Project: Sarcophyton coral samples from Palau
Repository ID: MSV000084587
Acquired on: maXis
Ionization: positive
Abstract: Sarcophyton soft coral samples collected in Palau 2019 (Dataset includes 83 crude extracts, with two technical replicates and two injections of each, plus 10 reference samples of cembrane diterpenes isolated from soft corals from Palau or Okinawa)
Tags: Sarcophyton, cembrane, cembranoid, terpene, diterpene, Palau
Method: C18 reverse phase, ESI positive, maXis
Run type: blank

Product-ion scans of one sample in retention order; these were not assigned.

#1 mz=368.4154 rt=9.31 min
|mz|intensity %|
|:-:|:-:|
|162.8847|2.17|
|163.0871|1.62|
|184.8655|10.39|
|186.8650|1.73|
|284.2807|5.16|
|326.3284|8.12|
|327.3352|2.30|
|368.4157|100.00|

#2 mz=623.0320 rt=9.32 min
|mz|intensity %|
|:-:|:-:|
|289.9291|4.78|
|291.9265|4.23|
|331.9426|7.73|
|351.9500|6.89|
|353.9418|4.17|
|393.9634|18.88|
|413.9715|7.85|
|415.9648|11.16|
|455.9859|13.02|
|475.9887|20.87|
|477.9844|31.63|
|540.0036|91.00|
|541.0005|6.51|
|558.0137|26.02|
|623.0313|100.00|

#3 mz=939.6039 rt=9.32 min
|mz|intensity %|
|:-:|:-:|
|184.8659|3.06|
|216.9048|2.59|
|284.8023|10.92|
|285.7995|3.41|
|302.8186|3.06|
|346.7756|3.45|
|446.7069|3.99|
|518.4877|4.45|
|519.4941|3.10|
|547.6307|3.02|
|879.5985|7.09|
|880.6000|4.68|
|936.8626|2.67|
|937.6048|4.10|
|939.6038|100.00|

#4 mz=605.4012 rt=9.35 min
|mz|intensity %|
|:-:|:-:|
|107.9336|4.71|
|161.0363|4.75|
|184.8658|11.81|
|189.0345|4.12|
|207.0488|7.57|
|225.0567|33.84|
|226.0611|9.20|
|226.9313|3.78|
|227.0093|3.53|
|281.1216|4.62|
|284.8010|8.95|
|339.1730|4.12|
|433.2507|27.42|
|434.2532|5.80|
|493.2693|8.53|
|494.2755|3.70|
|545.3779|18.92|
|546.3799|6.14|
|547.3814|3.95|
|602.4368|13.07|
|603.4490|6.30|
|605.4009|100.00|

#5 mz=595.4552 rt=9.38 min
|mz|intensity %|
|:-:|:-:|
|158.9396|1.57|
|184.8660|5.09|
|200.9335|2.02|
|226.9324|1.57|
|242.8339|1.20|
|252.8590|1.38|
|255.1405|1.54|
|284.8023|2.69|
|285.8028|1.46|
|310.3018|2.35|
|312.3109|1.28|
|313.1876|3.48|
|342.7699|1.56|
|346.7822|2.02|
|573.3965|1.44|
|592.4238|1.20|
|595.4539|100.00|

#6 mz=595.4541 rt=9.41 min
|mz|intensity %|
|:-:|:-:|
|90.9421|6.31|
|158.9382|3.77|
|184.8642|6.31|
|200.9356|3.66|
|226.9337|3.20|
|242.8262|2.73|
|244.8248|2.77|
|252.8620|6.70|
|253.8687|3.16|
|259.1533|3.73|
|284.7961|4.58|
|311.3044|2.85|
|313.1862|4.31|
|320.8515|4.93|
|325.2044|3.20|
|327.3191|2.73|
|346.7729|8.78|
|347.7871|3.46|
|362.8053|2.73|
|382.7395|2.62|
|446.7049|4.08|
|595.4529|100.00|

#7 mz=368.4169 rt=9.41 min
|mz|intensity %|
|:-:|:-:|
|81.0304|2.22|
|83.0506|5.66|
|95.0522|8.42|
|97.0675|8.04|
|100.0433|2.71|
|107.0519|5.66|
|111.0490|3.80|
|114.0593|3.66|
|121.0717|2.66|
|125.0666|2.40|
|135.0892|6.72|
|139.0844|3.18|
|156.1105|2.62|
|162.8792|2.50|
|163.1245|2.83|
|184.8654|11.63|
|185.8647|2.78|
|324.3508|2.71|
|331.3317|3.14|
|349.3336|2.48|
|366.3638|4.76|
|368.4152|100.00|

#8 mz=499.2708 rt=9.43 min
|mz|intensity %|
|:-:|:-:|
|153.0301|1.77|
|158.9375|4.17|
|162.8829|5.17|
|181.0278|6.85|
|182.8699|1.86|
|184.8667|11.05|
|185.8640|1.90|
|226.9288|2.20|
|252.8587|2.07|
|284.8032|2.73|
|285.7950|2.27|
|347.7793|1.53|
|366.9098|1.57|
|497.3961|2.49|
|499.2704|100.00|

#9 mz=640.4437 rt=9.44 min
|mz|intensity %|
|:-:|:-:|
|109.0691|0.96|
|126.0032|0.70|
|158.9406|0.81|
|173.1294|1.52|
|184.8653|2.03|
|200.9314|1.08|
|262.2371|7.01|
|280.2515|2.14|
|284.7999|2.11|
|334.3166|0.74|
|346.7742|0.78|
|386.9521|0.70|
|446.7055|1.14|
|500.4802|12.73|
|501.4792|3.63|
|516.4758|1.46|
|518.4889|20.17|
|519.4905|3.84|
|520.5103|1.36|
|625.5110|1.42|
|626.5059|0.78|
|640.4448|100.00|

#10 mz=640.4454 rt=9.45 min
|mz|intensity %|
|:-:|:-:|
|111.0896|0.57|
|115.0772|0.61|
|119.0542|0.59|
|164.9954|0.59|
|173.1302|2.41|
|184.8666|2.16|
|185.8635|0.61|
|200.9307|1.39|
|262.2378|5.67|
|263.2383|0.81|
|264.2487|0.57|
|280.2486|2.06|
|284.7996|2.25|
|285.8007|0.89|
|342.7627|0.61|
|446.7029|0.58|
|500.4786|11.96|
|501.4817|3.64|
|518.4898|17.94|
|519.4919|3.63|
|625.5055|0.78|
|640.4452|100.00|

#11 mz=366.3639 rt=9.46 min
|mz|intensity %|
|:-:|:-:|
|83.0488|21.40|
|95.0520|14.87|
|109.0707|18.02|
|184.8665|100.00|
|185.8668|36.47|
|200.1801|18.92|
|284.2799|28.83|
|366.3652|15.32|

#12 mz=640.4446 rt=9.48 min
|mz|intensity %|
|:-:|:-:|
|83.0502|0.87|
|115.0829|1.20|
|162.8838|1.14|
|200.9313|2.60|
|216.9016|1.03|
|262.2380|5.46|
|263.2408|2.15|
|280.2498|2.15|
|281.2469|1.26|
|284.8002|4.10|
|302.8110|1.04|
|310.8285|0.88|
|342.7596|1.16|
|500.4809|10.38|
|501.4787|3.02|
|502.4991|0.96|
|516.4808|1.03|
|517.4742|0.96|
|518.4915|20.84|
|519.4936|4.41|
|520.5105|1.09|
|640.4445|100.00|

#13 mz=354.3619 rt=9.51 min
|mz|intensity %|
|:-:|:-:|
|74.0220|7.57|
|184.8644|2.91|
|255.1117|1.42|
|352.3470|31.13|
|354.3619|100.00|

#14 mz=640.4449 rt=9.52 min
|mz|intensity %|
|:-:|:-:|
|80.9107|3.24|
|95.0520|3.04|
|158.9403|3.35|
|162.0777|2.28|
|162.8826|2.84|
|184.8640|4.03|
|200.9323|3.43|
|242.8338|2.62|
|256.2500|4.00|
|262.2356|16.80|
|263.2401|5.12|
|280.2484|4.31|
|284.7974|10.92|
|336.9181|1.91|
|346.7865|2.79|
|500.4777|31.01|
|501.4812|9.80|
|502.4924|2.00|
|518.4919|60.11|
|519.4942|16.55|
|625.5081|6.08|
|640.4456|100.00|

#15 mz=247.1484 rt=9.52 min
|mz|intensity %|
|:-:|:-:|
|80.9106|6.05|
|83.0240|7.27|
|124.0575|100.00|
|125.0599|6.37|
|148.0602|42.65|
|165.0467|6.78|
|165.0880|15.60|
|166.0942|5.55|

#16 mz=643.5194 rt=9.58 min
|mz|intensity %|
|:-:|:-:|
|80.9108|10.56|
|82.9093|8.43|
|83.0515|7.48|
|158.9375|11.58|
|184.8676|13.20|
|204.9697|6.01|
|242.8323|9.31|
|262.2385|53.37|
|263.2435|29.69|
|264.2557|13.05|
|280.2482|22.51|
|284.8035|16.86|
|334.3015|8.21|
|419.0059|5.94|
|500.4799|100.00|
|501.4824|38.57|
|502.4859|26.39|
|518.4956|84.03|
|519.4933|48.90|
|520.5050|21.85|
|640.4526|15.61|
|640.9447|23.17|

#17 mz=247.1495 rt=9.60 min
|mz|intensity %|
|:-:|:-:|
|83.0238|5.49|
|107.0307|4.78|
|124.0575|100.00|
|125.0613|11.71|
|148.0599|21.22|
|149.0614|3.20|
|165.0902|5.59|
|189.0935|3.20|
|204.0693|3.63|

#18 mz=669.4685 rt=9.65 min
|mz|intensity %|
|:-:|:-:|
|80.9126|1.97|
|90.9416|1.19|
|173.1296|1.77|
|184.8647|1.39|
|190.8793|1.04|
|226.9359|3.04|
|269.9503|0.98|
|284.8002|9.29|
|285.8018|2.28|
|302.8110|1.56|
|335.1660|0.96|
|346.7830|1.21|
|350.8098|1.25|
|541.1826|0.97|
|541.4770|1.09|
|559.4889|1.31|
|560.4899|1.18|
|622.0272|1.48|
|666.5087|3.73|
|667.5134|1.81|
|669.4672|100.00|

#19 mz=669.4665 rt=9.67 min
|mz|intensity %|
|:-:|:-:|
|80.9135|0.80|
|90.9409|0.87|
|115.0818|0.85|
|147.9871|0.86|
|158.9377|1.86|
|184.8649|1.45|
|200.9299|1.65|
|226.9327|3.29|
|284.8000|7.11|
|285.8004|1.91|
|286.7983|1.43|
|302.8072|1.15|
|339.1729|0.78|
|339.2041|1.17|
|396.0939|0.89|
|560.4942|1.11|
|622.0253|2.85|
|666.5006|1.54|
|667.4245|0.82|
|667.5309|2.12|
|667.9396|0.75|
|669.4663|100.00|

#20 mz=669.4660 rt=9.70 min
|mz|intensity %|
|:-:|:-:|
|80.9932|1.06|
|90.9414|0.78|
|115.0785|1.45|
|147.9886|0.90|
|162.8794|1.63|
|173.1296|2.09|
|190.8806|0.88|
|200.9360|0.77|
|226.9302|2.18|
|242.8296|0.81|
|284.8018|8.53|
|285.7938|1.58|
|286.8066|0.76|
|302.8088|0.87|
|559.4986|0.81|
|560.5110|1.14|
|591.4958|0.80|
|617.7199|0.77|
|622.0313|3.08|
|656.2013|0.82|
|667.5104|1.35|
|669.4675|100.00|

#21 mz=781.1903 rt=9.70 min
|mz|intensity %|
|:-:|:-:|
|107.9342|1.53|
|158.9391|4.38|
|184.8689|2.16|
|206.8754|1.34|
|223.0445|4.82|
|225.0410|2.58|
|226.9308|1.61|
|284.7992|1.63|
|297.0641|1.34|
|340.7656|1.47|
|342.7650|1.55|
|352.7934|3.01|
|355.0584|1.72|
|355.1777|1.36|
|356.0609|3.22|
|357.0599|5.01|
|359.0165|2.55|
|359.2082|1.91|
|371.0931|2.70|
|382.7844|1.97|
|779.5183|2.80|
|781.1926|100.00|

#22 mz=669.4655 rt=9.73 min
|mz|intensity %|
|:-:|:-:|
|147.9855|2.95|
|153.0195|2.01|
|158.9376|4.34|
|184.8675|6.30|
|200.9307|2.67|
|216.9038|2.12|
|226.9341|4.44|
|284.7989|16.47|
|302.8141|2.90|
|328.8895|2.14|
|446.7040|3.45|
|541.4775|2.14|
|542.4892|4.71|
|560.5025|1.75|
|622.0247|6.35|
|623.0309|2.48|
|645.3485|1.78|
|666.4926|3.97|
|667.4194|1.88|
|667.5071|5.99|
|669.4680|100.00|

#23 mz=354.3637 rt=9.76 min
|mz|intensity %|
|:-:|:-:|
|83.0490|3.14|
|90.9434|4.37|
|102.0593|7.91|
|116.0781|2.41|
|144.1107|1.62|
|184.8676|2.26|
|310.3544|1.74|
|352.3467|12.04|
|354.3629|100.00|

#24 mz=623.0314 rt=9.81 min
|mz|intensity %|
|:-:|:-:|
|125.9614|4.99|
|269.9237|4.34|
|289.9278|6.48|
|290.9142|4.06|
|291.9278|4.49|
|331.9417|12.00|
|332.9285|3.95|
|351.9501|7.15|
|353.9447|6.37|
|373.9538|4.34|
|393.9624|19.71|
|413.9686|11.59|
|415.9652|9.99|
|416.9512|3.80|
|455.9817|14.68|
|457.9789|5.89|
|475.9889|17.48|
|477.9847|35.51|
|540.0033|97.18|
|541.0053|9.82|
|558.0153|30.76|
|623.0314|100.00|

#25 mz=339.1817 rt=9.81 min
|mz|intensity %|
|:-:|:-:|
|83.0491|83.06|
|139.0857|53.22|
|184.8687|60.50|
|204.0395|61.28|
|339.1850|100.00|

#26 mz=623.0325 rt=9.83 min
|mz|intensity %|
|:-:|:-:|
|125.9608|3.99|
|167.9783|3.55|
|245.9213|4.18|
|269.9207|4.83|
|290.9136|4.73|
|291.9260|3.55|
|329.9450|5.03|
|331.9414|8.27|
|351.9494|7.12|
|353.9455|4.41|
|373.9548|5.53|
|393.9618|19.53|
|413.9700|13.77|
|415.9667|12.36|
|455.9815|19.48|
|457.9755|5.80|
|475.9898|19.78|
|477.9829|31.26|
|540.0038|93.52|
|541.0043|8.75|
|558.0147|29.90|
|623.0316|100.00|

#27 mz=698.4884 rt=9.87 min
|mz|intensity %|
|:-:|:-:|
|90.9426|1.79|
|158.9408|3.63|
|173.1302|1.41|
|175.0123|1.35|
|184.8695|2.71|
|190.8772|4.08|
|226.9310|6.55|
|252.8601|1.49|
|284.8033|2.41|
|352.7901|2.49|
|360.3149|1.77|
|362.8558|1.49|
|446.7115|2.07|
|516.8804|1.37|
|613.4619|1.39|
|695.5372|1.53|
|698.4879|100.00|

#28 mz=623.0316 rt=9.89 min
|mz|intensity %|
|:-:|:-:|
|289.9277|6.45|
|329.9507|4.67|
|331.9423|10.84|
|351.9525|6.67|
|353.9447|6.18|
|373.9544|4.98|
|393.9641|15.46|
|395.9615|4.26|
|413.9702|18.96|
|415.9659|12.74|
|455.9811|19.77|
|457.9764|5.02|
|475.9876|22.69|
|477.9841|31.70|
|478.9813|7.30|
|540.0036|88.06|
|541.0103|10.05|
|558.0150|28.22|
|623.0316|100.00|

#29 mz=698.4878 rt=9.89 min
|mz|intensity %|
|:-:|:-:|
|117.0607|1.03|
|158.9394|2.47|
|184.8663|2.00|
|190.8816|2.85|
|200.9303|1.83|
|216.8964|1.21|
|226.9329|7.74|
|242.8262|1.15|
|252.8609|1.06|
|284.7936|1.64|
|310.8145|1.01|
|342.7660|1.98|
|344.7511|1.50|
|698.4901|100.00|

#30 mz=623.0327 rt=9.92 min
|mz|intensity %|
|:-:|:-:|
|289.9279|5.34|
|291.9271|4.09|
|331.9415|7.52|
|349.9556|3.78|
|351.9538|5.68|
|353.9449|4.72|
|393.9619|14.64|
|395.9575|3.92|
|413.9693|11.80|
|415.9646|9.71|
|455.9835|16.51|
|457.9772|6.47|
|475.9876|12.49|
|477.9850|29.20|
|540.0030|74.82|
|541.0032|8.30|
|558.0139|31.27|
|623.0327|100.00|
